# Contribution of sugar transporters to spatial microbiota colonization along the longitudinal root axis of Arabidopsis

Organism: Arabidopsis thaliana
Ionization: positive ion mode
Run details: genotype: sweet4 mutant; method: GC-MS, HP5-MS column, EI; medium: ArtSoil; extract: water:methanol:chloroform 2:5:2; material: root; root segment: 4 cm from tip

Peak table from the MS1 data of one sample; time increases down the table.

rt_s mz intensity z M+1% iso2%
662 275.0 1.7e3 1 23 -
663 227.0 1.9e3 - - -
664 221.0 2.8e3 - - -
666 89.0 2.1e3 - - -
666 82.1 2.1e3 - - -
666 96.1 9.1e3 - - -
666 70.1 5.9e3 - - -
666 71.0 5.4e3 - - -
666 115.0 3.8e3 - - -
666 61.0 3.1e3 - - -
666 67.0 2.5e3 - - -
666 227.1 2.0e3 - - -
667 129.0 1.5e4 - - -
667 229.1 1.3e4 1 19 -
667 109.1 1.1e4 - - -
667 132.0 7.5e3 - - -
667 201.1 7.3e3 1 22 9
667 72.1 7.1e3 - - -
667 214.1 6.9e3 - - -
667 173.1 6.8e3 - - -
667 121.0 5.9e3 1 15 21
667 95.0 5.1e3 - - -
667 87.0 4.4e3 - - -
667 137.0 3.7e3 - - -
667 185.1 3.4e3 - - -
667 172.1 3.1e3 - - -
667 171.0 2.7e3 - - -
667 81.0 2.6e3 - - -
667 93.0 2.3e3 - - -
667 91.0 2.1e3 - - -
667 228.1 1.8e3 - - -
667 113.1 7.4e3 - - -
667 116.0 4.3e3 - - -
667 101.0 2.6e3 - - -
667 110.0 2.2e3 - - -
667 208.0 2.4e3 - - -
668 191.1 1.3e4 1 20 15
668 244.1 2.3e3 - - -
669 142.1 2.8e3 - - -
669 175.1 2.1e3 - - -
669 174.1 7.8e3 - - -
670 369.1 3.1e3 1 25 12
670 267.0 2.0e3 - - -
670 349.1 2.7e3 1 23 -
670 204.0 2.3e3 - - -
670 217.1 5.3e3 - - -
670 205.1 3.0e3 - - -
671 221.0 2.9e3 - - -
672 114.0 2.9e3 - - -
673 128.1 1.6e4 - - -
673 61.0 4.4e3 - - -
673 250.0 3.3e3 1 21 14
674 129.0 4.6e3 - - -
674 293.1 4.6e3 - - -
674 348.1 4.4e3 - - -
674 160.0 3.4e3 - - -
674 208.0 1.8e3 - - -
674 103.0 5.1e3 - - -
674 294.1 1.7e3 - - -
674 349.2 5.5e3 1 37 -
674 245.0 4.1e3 - - -
674 221.1 3.8e3 - - -
674 116.0 3.0e3 - - -
675 306.1 1.5e4 1 26 13
675 133.0 1.4e4 - - -
675 189.1 8.8e3 - - -
675 334.1 7.8e3 1 31 15
675 70.1 6.2e3 - - -
675 132.0 5.4e3 - - -
675 190.1 4.9e3 - - -
675 115.0 4.5e3 - - -
675 244.0 4.2e3 - - -
675 205.1 3.2e3 - - -
675 99.1 3.2e3 - - -
675 143.0 3.1e3 - - -
675 191.0 2.6e3 - - -
675 246.0 2.0e3 - - -
675 173.0 1.9e3 - - -
675 216.1 1.2e4 - - -
675 292.1 8.9e3 - - -
675 163.0 6.7e3 - - -
675 172.1 5.7e3 - - -
675 142.0 5.7e3 - - -
675 144.0 2.5e3 - - -
675 98.0 2.3e3 - - -
675 150.0 1.9e3 - - -
675 72.1 8.5e3 - - -
676 113.0 2.6e3 - - -
676 228.1 3.3e3 - - -
676 112.0 3.2e3 - - -
676 141.0 2.5e3 - - -
676 273.1 2.5e3 - - -
676 93.4 2.4e3 - - -
676 121.5 8.8e3 - - -
676 140.0 6.8e3 - - -
676 154.0 4.1e3 - - -
676 214.0 3.6e3 - - -
676 86.0 3.2e3 - - -
676 229.0 1.7e3 - - -
676 93.8 2.0e3 - - -
676 107.6 2.0e3 - - -
676 237.1 3.3e3 - - -
676 283.1 2.4e3 1 25 18
676 67.0 2.3e3 - - -
676 82.0 1.8e3 - - -
677 96.0 3.8e3 - - -
677 171.0 2.3e3 - - -
677 186.0 4.9e3 1 19 -
677 276.1 4.4e3 1 30 12
677 224.0 2.1e3 - - -
677 170.0 1.8e3 - - -
677 198.1 1.7e3 - - -
677 297.2 2.4e3 - - -
679 232.1 8.1e3 1 23 -
679 217.0 3.0e3 - - -
680 86.0 1.3e4 - - -
680 216.1 1.1e4 - - -
680 246.1 9.8e3 - - -
680 100.1 9.5e3 - - -
680 172.1 8.8e3 - - -
680 133.0 8.1e3 - - -
680 142.0 7.4e3 - - -
680 144.8 3.2e3 - - -
680 214.0 2.8e3 - - -
680 114.0 2.5e3 - - -
680 68.0 2.1e3 - - -
680 218.0 2.0e3 - - -
680 143.0 9.1e3 - - -
680 130.0 7.7e3 - - -
680 146.1 5.0e3 - - -
680 144.2 3.6e3 - - -
680 247.1 2.9e3 - - -
680 102.0 2.4e3 - - -
680 87.0 2.3e3 - - -
680 219.0 1.7e3 - - -
680 85.1 4.3e3 - - -
680 71.1 4.3e3 - - -
681 299.0 1.8e3 - - -
683 144.1 4.4e3 - - -
683 145.0 2.2e3 - - -
683 158.0 2.6e3 - - -
683 121.0 1.9e3 - - -
683 111.1 1.4e4 1 13 28
683 139.1 9.8e3 1 16 25
683 143.0 9.5e3 - - -
683 109.1 8.8e3 - - -
683 132.0 7.1e3 - - -
683 96.1 3.9e3 - - -
683 201.1 3.6e3 - - -
683 95.0 3.5e3 - - -
683 228.1 2.1e3 - - -
683 157.1 1.6e4 - - -
683 83.1 1.6e4 - - -
683 213.1 1.5e4 1 18 -
683 115.1 1.1e4 - - -
683 216.1 7.8e3 - - -
683 215.1 5.4e3 - - -
683 87.1 3.8e3 - - -
683 129.0 3.8e3 - - -
683 116.0 3.5e3 - - -
683 185.0 1.9e3 - - -
684 217.1 5.0e3 1 25 -
684 100.0 3.7e3 - - -
684 257.1 2.1e3 - - -
684 171.1 6.7e3 - - -
684 199.0 2.3e3 - - -
684 172.0 1.8e3 - - -
684 329.1 2.0e3 1 32 -
684 206.0 1.7e3 - - -
687 177.0 1.7e3 - - -
687 207.1 6.4e3 - - -
687 247.1 4.4e3 - - -
687 107.0 3.8e3 - - -
687 175.0 3.5e3 - - -
687 128.0 2.8e3 - - -
687 233.0 2.4e3 1 24 -
687 151.0 2.3e3 - - -
688 191.0 3.9e3 - - -
688 221.0 3.4e3 - - -
688 91.0 3.0e3 - - -
688 205.1 2.5e3 - - -
688 81.0 2.1e3 - - -
688 179.0 2.0e3 - - -
688 235.1 1.7e3 1 20 -
688 124.0 1.7e3 - - -
688 118.0 1.8e3 - - -
688 120.1 4.3e3 - - -
688 243.1 2.9e3 - - -
688 146.0 3.9e3 - - -
689 271.0 2.1e3 1 30 12
690 66.9 1.9e3 - - -
691 239.0 1.6e4 1 23 12
691 327.0 1.9e3 - - -
691 342.2 9.1e3 1 37 19
691 142.1 2.2e3 - - -
692 220.0 4.5e3 - - -
692 102.0 1.8e3 - - -
692 221.0 1.7e3 - - -
692 292.1 8.2e3 - - -
692 217.1 4.0e3 - - -
692 293.1 2.8e3 - - -
692 205.1 4.1e3 - - -
692 83.1 4.1e3 - - -
693 231.1 2.7e3 - - -
693 143.0 1.9e3 - - -
694 191.0 3.4e3 - - -
694 232.0 6.2e3 - - -
694 275.1 2.4e3 1 26 -
694 214.1 2.4e3 - - -
694 186.0 2.2e3 - - -
694 242.1 3.5e3 - - -
696 218.1 1.2e4 - - -
696 220.1 1.3e4 - - -
696 243.1 4.2e3 - - -
696 100.0 2.8e3 - - -
697 207.0 6.2e3 1 24 18
697 222.1 4.7e3 - - -
697 355.0 2.9e3 - - -
697 267.0 1.7e3 - - -
698 295.1 5.0e3 1 33 22
698 341.0 3.2e3 - - -
698 223.0 2.5e3 1 18 -
698 281.0 2.3e3 1 25 -
698 219.1 6.2e3 - - -
699 159.0 2.3e3 - - -
699 83.1 3.1e3 - - -
700 215.1 2.1e3 - - -
701 220.1 2.6e3 - - -
701 362.1 1.9e3 - - -
701 292.1 5.6e3 1 24 14
701 205.0 2.9e3 1 25 -
702 204.0 3.3e3 - - -
704 383.2 4.1e3 1 34 -
704 169.1 2.2e3 - - -
704 201.1 2.0e3 - - -
704 83.0 2.5e3 - - -
705 247.1 3.4e3 1 26 14
705 156.0 2.5e3 - - -
705 157.0 1.8e3 - - -
705 129.0 4.9e3 - - -
705 198.0 3.2e3 - - -
705 89.0 1.9e3 - - -
707 184.0 6.5e3 - - -
707 70.1 4.9e3 - - -
707 110.0 4.7e3 - - -
707 224.0 3.4e3 1 26 15
707 299.0 2.1e3 - - -
707 221.0 1.9e3 - - -
707 130.0 1.1e4 - - -
708 259.0 1.9e3 1 21 -
708 132.1 7.5e3 - - -
708 118.0 3.2e3 - - -
708 250.1 9.4e3 1 19 7
708 84.1 8.8e3 - - -
708 105.0 6.9e3 - - -
708 146.1 6.3e3 - - -
708 102.0 4.4e3 - - -
708 104.0 4.0e3 - - -
708 144.0 2.3e3 - - -
708 159.0 1.9e3 - - -
708 114.0 1.8e3 - - -
708 91.0 7.3e3 - - -
708 116.0 2.6e3 - - -
709 153.0 2.8e3 - - -
709 106.0 2.2e3 - - -
709 83.0 2.0e3 - - -
712 99.0 1.7e3 - - -
713 85.1 5.5e3 - - -
713 71.1 4.6e3 - - -
715 66.9 1.9e3 - - -
715 128.0 2.6e3 - - -
715 244.1 1.9e3 - - -
716 116.0 9.5e3 - - -
716 100.0 3.5e3 - - -
716 233.1 1.9e3 - - -
716 231.1 3.7e3 1 27 -
716 143.0 2.7e3 - - -
716 261.1 2.5e3 1 24 -
716 117.0 1.6e4 - - -
716 205.1 1.4e4 1 24 -
716 191.0 4.2e3 1 22 19
716 118.0 3.1e3 - - -
716 141.0 2.2e3 - - -
716 221.0 2.2e3 - - -
716 157.0 2.1e3 - - -
716 393.2 1.8e3 - - -
716 234.1 9.2e3 1 23 11
716 218.0 3.4e3 - - -
717 217.1 5.6e3 - - -
718 155.0 2.2e3 - - -
719 227.1 4.0e3 - - -
719 344.1 2.5e3 1 33 -
719 301.1 1.8e3 1 30 24
719 363.1 1.9e3 1 18 -
720 211.0 5.6e3 - - -
720 283.0 2.3e3 - - -
722 157.0 2.6e3 - - -
722 156.0 3.9e3 - - -
723 327.1 2.5e3 - - -
724 244.1 2.8e3 - - -
724 310.1 2.1e3 1 33 13
724 295.1 2.6e3 1 29 -
725 292.1 2.5e3 1 29 16
726 219.0 1.7e3 - - -
727 216.1 2.9e3 - - -
727 188.0 2.6e3 - - -
728 142.1 1.2e4 - - -
728 70.0 4.6e3 - - -
728 143.0 2.8e3 - - -
728 102.0 2.7e3 - - -
728 144.0 1.9e3 - - -
730 66.9 1.7e3 - - -
730 130.0 1.0e4 - - -
730 115.0 5.6e3 - - -
730 85.0 4.1e3 - - -
730 135.0 2.6e3 - - -
730 159.0 2.5e3 - - -
730 155.1 1.9e3 - - -
730 163.0 1.7e3 - - -
731 133.0 1.7e4 - - -
731 363.2 1.6e4 1 33 16
731 258.1 1.3e4 1 28 14
731 140.0 6.9e3 - - -
731 274.1 6.0e3 1 25 25
731 132.0 5.7e3 - - -
731 72.1 5.7e3 - - -
731 114.1 5.1e3 - - -
731 174.1 4.5e3 - - -
731 101.0 4.3e3 - - -
731 202.1 4.0e3 - - -
731 203.0 3.2e3 - - -
731 214.0 3.2e3 - - -
731 244.0 2.6e3 - - -
731 112.0 2.5e3 - - -
731 321.1 2.3e3 - - -
731 172.0 2.2e3 - - -
731 98.0 2.0e3 - - -
731 83.1 1.9e3 - - -
731 190.0 1.8e3 - - -
731 204.1 1.5e4 1 20 11
731 221.0 6.9e3 1 24 -
731 320.1 5.7e3 - - -
731 113.0 4.4e3 - - -
731 86.0 2.8e3 - - -
731 216.0 2.4e3 - - -
731 99.0 2.2e3 - - -
731 189.0 1.9e3 - - -
731 119.0 2.1e3 - - -
731 217.1 4.7e3 - - -
733 267.1 4.4e3 1 25 16
733 223.0 2.4e3 - - -
734 262.1 5.3e3 - - -
736 95.0 1.9e3 - - -
736 61.0 1.0e4 - - -
736 100.0 6.4e3 - - -
736 108.0 3.5e3 - - -
736 266.1 3.3e3 - - -
736 97.0 3.2e3 - - -
736 82.0 3.1e3 - - -
736 81.0 2.6e3 - - -
736 136.1 2.6e3 1 19 -
736 170.0 2.1e3 - - -
737 96.1 1.6e4 - - -
737 185.1 5.7e3 - - -
737 110.1 5.6e3 - - -
737 80.0 3.0e3 - - -
737 93.0 2.3e3 - - -
737 109.0 1.8e3 - - -
737 122.0 1.7e3 - - -
737 138.1 6.8e3 1 12 -
737 83.1 4.3e3 - - -
737 91.0 2.9e3 - - -
737 94.0 2.8e3 - - -
737 66.9 2.5e3 - - -
740 216.1 7.5e3 - - -
740 217.1 6.6e3 - - -
740 231.1 5.0e3 - - -
740 303.1 3.8e3 - - -
740 172.0 2.8e3 - - -
740 213.1 2.5e3 - - -
740 141.0 2.2e3 - - -
740 114.0 2.1e3 - - -
740 220.0 1.7e3 - - -
741 204.1 4.9e3 - - -
741 333.1 2.5e3 1 31 25
741 197.0 2.5e3 - - -
741 174.1 1.3e4 1 22 -
742 285.0 2.5e3 - - -
742 398.2 2.1e3 - - -
742 377.1 6.6e3 1 18 7
742 84.0 2.5e3 - - -
742 397.2 7.0e3 - - -
743 132.0 4.6e3 - - -
743 117.0 9.9e3 - - -
743 129.0 4.5e3 - - -
743 145.0 2.3e3 - - -
743 257.2 9.1e3 1 27 17
744 210.9 2.5e3 - - -
746 214.1 2.1e3 - - -
748 326.1 6.7e3 - - -
